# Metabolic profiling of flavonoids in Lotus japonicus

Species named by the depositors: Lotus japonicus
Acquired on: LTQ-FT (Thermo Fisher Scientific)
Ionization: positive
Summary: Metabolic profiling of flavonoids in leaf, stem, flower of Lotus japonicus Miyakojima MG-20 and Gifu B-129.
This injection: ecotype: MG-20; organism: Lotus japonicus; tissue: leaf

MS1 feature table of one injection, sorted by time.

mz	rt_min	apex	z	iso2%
935.3807	36.38	1.3e4	-	-
319.0785	36.39	3.6e4	-	-
657.1755	36.39	3.1e4	-	-
297.0965	36.39	1.6e4	-	-
672.1810	36.39	1.3e4	-	-
1139.7010	36.40	2.9e4	-	-
716.7288	36.40	1.8e4	-	-
314.1232	36.41	7.0e4	1	-
349.0892	36.41	2.5e4	-	-
685.1101	36.41	2.2e4	-	-
494.1256	36.41	2.0e4	-	-
661.1441	36.41	1.4e4	-	-
642.1704	36.43	2.9e4	2	-
304.6407	36.43	1.5e4	-	-
645.1787	36.44	3.8e4	-	-
681.1658	36.44	3.4e4	1	-
266.2324	36.44	3.2e4	-	-
987.2436	36.44	1.8e4	1	-
1101.6551	36.46	2.1e4	-	-
957.2336	36.46	1.7e4	1	-
811.4176	36.47	5.8e4	-	-
249.2059	36.47	3.9e4	-	-
627.1650	36.47	2.1e4	2	-
319.0786	36.49	4.0e4	-	-
615.1683	36.49	2.7e4	-	-
647.1059	36.49	2.5e4	1	-
655.0999	36.49	1.7e4	-	-
810.3923	36.49	1.3e4	-	-
297.0968	36.50	7.4e4	1	-
376.0380	36.50	7.1e4	-	-
631.1321	36.50	2.5e4	-	-
897.2426	36.52	5.8e4	1	-
405.2077	36.52	1.3e4	-	-
551.8553	36.53	1.4e4	-	-
1209.2950	36.53	1.8e4	-	-
1127.6892	36.53	1.4e4	-	-
746.1893	36.55	3.6e4	2	-
266.2324	36.55	3.0e4	-	-
1035.7722	36.55	1.9e4	-	-
814.9877	36.57	7.3e4	1	92
